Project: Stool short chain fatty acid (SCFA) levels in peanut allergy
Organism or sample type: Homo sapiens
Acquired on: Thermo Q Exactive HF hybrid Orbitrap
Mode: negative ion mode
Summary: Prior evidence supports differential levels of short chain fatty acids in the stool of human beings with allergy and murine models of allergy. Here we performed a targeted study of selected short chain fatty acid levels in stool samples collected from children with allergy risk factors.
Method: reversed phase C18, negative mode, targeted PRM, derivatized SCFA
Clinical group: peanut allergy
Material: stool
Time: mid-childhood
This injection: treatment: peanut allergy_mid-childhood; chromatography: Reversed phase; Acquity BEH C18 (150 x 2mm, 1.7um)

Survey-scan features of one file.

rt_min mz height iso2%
8.02 250.1448 1.1e4 -
8.02 368.9991 1.1e4 -
8.02 297.0367 9.9e3 -
8.02 365.0077 8.0e3 -
8.02 346.1044 2.1e4 -
8.02 452.9230 1.8e4 -
8.02 347.0335 1.4e4 -
8.02 362.9411 8.4e3 -
8.03 319.0222 1.4e4 -
8.03 373.0104 1.1e4 -
8.03 254.9897 2.1e4 -
8.03 305.0335 1.9e4 -
8.03 325.0323 1.8e4 -
8.04 274.9960 2.6e4 -
8.04 196.9837 2.5e4 -
8.04 269.0419 2.4e4 -
8.04 263.0044 2.0e4 -
8.05 218.9884 2.9e4 -
8.05 403.1127 2.7e4 -
8.05 186.9982 2.6e4 -
8.05 400.0143 2.4e4 -
8.05 435.1189 2.3e4 -
8.05 339.0874 2.2e4 -
8.05 299.0160 2.1e4 -
8.05 294.9532 2.0e4 -
8.05 170.9866 1.8e4 -
8.06 334.0250 2.7e4 -
8.06 285.0005 2.6e4 -
8.06 182.1006 2.6e4 -
8.06 301.1232 2.5e4 -
8.06 190.9929 2.4e4 -
8.06 289.0999 2.4e4 -
8.06 263.1570 2.3e4 -
8.06 222.6883 1.6e4 -
8.06 183.0068 1.3e4 -
8.07 214.9944 2.4e4 -
8.07 223.0851 2.3e4 -
8.07 331.0023 2.2e4 -
8.07 446.9059 2.2e4 -
8.07 272.9802 1.7e4 -
8.07 227.5656 1.5e4 -
8.07 239.0146 2.6e4 -
8.07 328.9038 2.2e4 -
8.07 313.0319 2.1e4 -
8.07 234.9998 2.0e4 -
8.08 171.0067 2.6e4 -
8.08 199.8989 1.6e4 -
8.08 164.8962 1.1e4 -
8.09 444.1275 2.3e4 -
8.09 165.8935 1.9e4 -
8.09 219.0082 1.7e4 -
8.09 174.9971 1.2e4 -
8.09 173.0223 1.7e4 -
8.09 176.9595 1.4e4 -
8.09 318.9790 1.2e4 -
8.09 194.0564 1.1e4 -
8.09 280.0938 2.2e4 -
8.09 223.9020 1.6e4 -
8.09 209.9206 1.2e4 -
8.09 168.8354 1.1e4 -
8.09 193.9316 1.0e4 -
8.09 207.0245 9.3e3 -
8.09 436.8773 8.2e3 -
8.10 259.8161 1.4e4 -
8.10 308.1253 1.4e4 -
8.10 234.9113 1.2e4 -
8.10 162.8382 1.1e4 -
8.10 185.0224 8.6e3 -
8.10 345.0378 8.6e3 -
8.10 184.8890 8.0e3 -
8.10 153.9323 1.4e4 -
8.10 166.9070 1.2e4 -
8.10 187.8729 1.2e4 -
8.10 251.8634 1.0e4 -
8.10 259.9337 9.0e3 -
8.11 218.9882 1.5e4 -
8.11 202.9859 1.2e4 -
8.11 187.8881 1.1e4 -
8.11 153.8676 1.1e4 -
8.11 319.9262 1.0e4 -
8.11 321.9232 9.7e3 -
8.11 322.8868 8.4e3 -
8.11 156.8940 7.7e3 -
8.11 159.9382 6.9e3 -
8.11 267.8480 2.5e4 -
8.11 329.9551 1.9e4 -
8.11 170.8324 1.9e4 -
8.11 171.8300 1.6e4 -
8.11 331.9521 1.5e4 -
8.11 173.8282 1.4e4 -
8.11 219.8451 1.3e4 -
8.11 219.0445 1.2e4 -
8.11 265.8898 1.2e4 -
8.11 339.9838 1.1e4 -
8.11 287.0159 1.0e4 -
8.11 339.9087 8.8e3 -
8.11 262.8510 8.4e3 -
8.12 263.8894 2.4e4 -
8.12 265.9104 1.8e4 -
8.12 293.8848 1.3e4 -
8.12 225.9155 1.2e4 -
8.12 226.9176 1.0e4 -
8.12 233.9465 9.5e3 -
8.12 174.9140 9.1e3 -
8.12 172.8294 8.8e3 -
8.12 405.0170 8.5e3 -
8.12 171.0654 6.8e3 -
8.12 292.0062 6.8e3 -
8.12 324.8587 9.2e3 -
8.12 317.0561 2.0e4 -
8.12 182.9209 1.8e4 -
8.12 257.0252 1.1e4 -
8.12 188.8870 1.0e4 -
8.12 307.8905 9.0e3 -
8.12 296.8903 9.0e3 -
8.12 159.9809 8.0e3 -
8.12 356.9994 7.8e3 -
8.12 251.0512 7.3e3 -
8.13 216.8536 1.4e4 -
8.13 317.0071 1.3e4 -
8.13 287.9057 1.1e4 -
8.13 176.9513 9.0e3 -
8.13 193.9261 8.4e3 -
8.13 362.9411 8.4e3 -
8.13 279.9547 1.6e4 -
8.13 309.8564 1.3e4 -
8.13 365.0242 1.2e4 -
8.13 191.0189 6.8e3 -
8.14 265.1089 1.8e4 -
8.14 261.0070 1.6e4 -
8.14 266.9897 1.3e4 -
8.14 248.9790 1.2e4 -
8.14 317.0427 9.7e3 -
8.14 170.9861 1.3e4 -
8.14 228.1252 1.3e4 -
8.14 398.1490 9.7e3 -
8.15 405.0003 1.0e4 -
8.15 150.9998 1.0e4 -
8.15 335.0334 2.4e4 -
8.15 403.1127 2.2e4 -
8.15 333.0349 2.2e4 -
8.15 165.0183 2.2e4 -
8.15 213.1037 1.9e4 -
8.15 173.0811 1.5e4 -
8.15 326.9887 1.4e4 -
8.15 195.0060 1.1e4 -
8.16 180.9228 2.8e4 -
8.16 490.1994 2.8e4 -
8.16 331.0221 2.6e4 -
8.16 427.9884 2.3e4 -
8.16 242.9895 2.1e4 -
8.16 267.0098 2.0e4 -
8.16 232.9440 1.9e4 -
8.16 361.9981 1.8e4 -
8.16 395.0345 1.7e4 -
8.16 170.9865 1.7e4 -
8.16 371.1061 1.4e4 -
8.16 196.9212 1.3e4 -
8.16 187.0180 2.9e4 -
8.16 313.1234 2.7e4 -
8.16 310.0012 2.2e4 -
8.16 204.9888 2.1e4 -
8.16 254.9897 2.1e4 -
8.16 216.0129 2.0e4 -
8.16 324.9927 1.9e4 -
8.16 260.0774 1.8e4 -
8.16 325.0321 1.6e4 -
8.16 196.9464 1.6e4 -
8.16 320.8908 1.5e4 -
8.16 154.9952 1.5e4 -
8.16 396.8910 1.4e4 -
8.16 417.1283 1.4e4 -
8.16 203.0132 2.7e4 -
8.16 467.1253 1.9e4 -
8.16 263.1570 1.8e4 -
8.16 368.0343 1.8e4 -
8.16 305.0335 1.8e4 -
8.16 155.8732 1.6e4 -
8.17 229.0097 2.8e4 -
8.17 199.0066 2.6e4 -
8.17 319.0221 2.4e4 -
8.17 302.9910 2.2e4 -
8.17 263.0041 2.1e4 -
8.17 387.0102 2.0e4 -
8.17 289.0999 1.9e4 -
8.17 197.0754 1.7e4 -
8.18 303.0273 2.8e4 -
8.18 160.8917 1.7e4 -
8.18 187.0381 2.3e4 -
8.18 421.8837 2.1e4 -
8.18 154.9227 2.1e4 -
8.18 384.9945 2.0e4 -
8.18 383.0151 1.5e4 -
8.18 362.8757 1.4e4 -
8.18 449.1346 1.3e4 -
8.19 486.1767 2.5e4 -
8.19 173.0024 2.5e4 -
8.19 290.0759 2.2e4 -
8.19 439.8884 2.0e4 -
8.19 350.0126 1.5e4 -
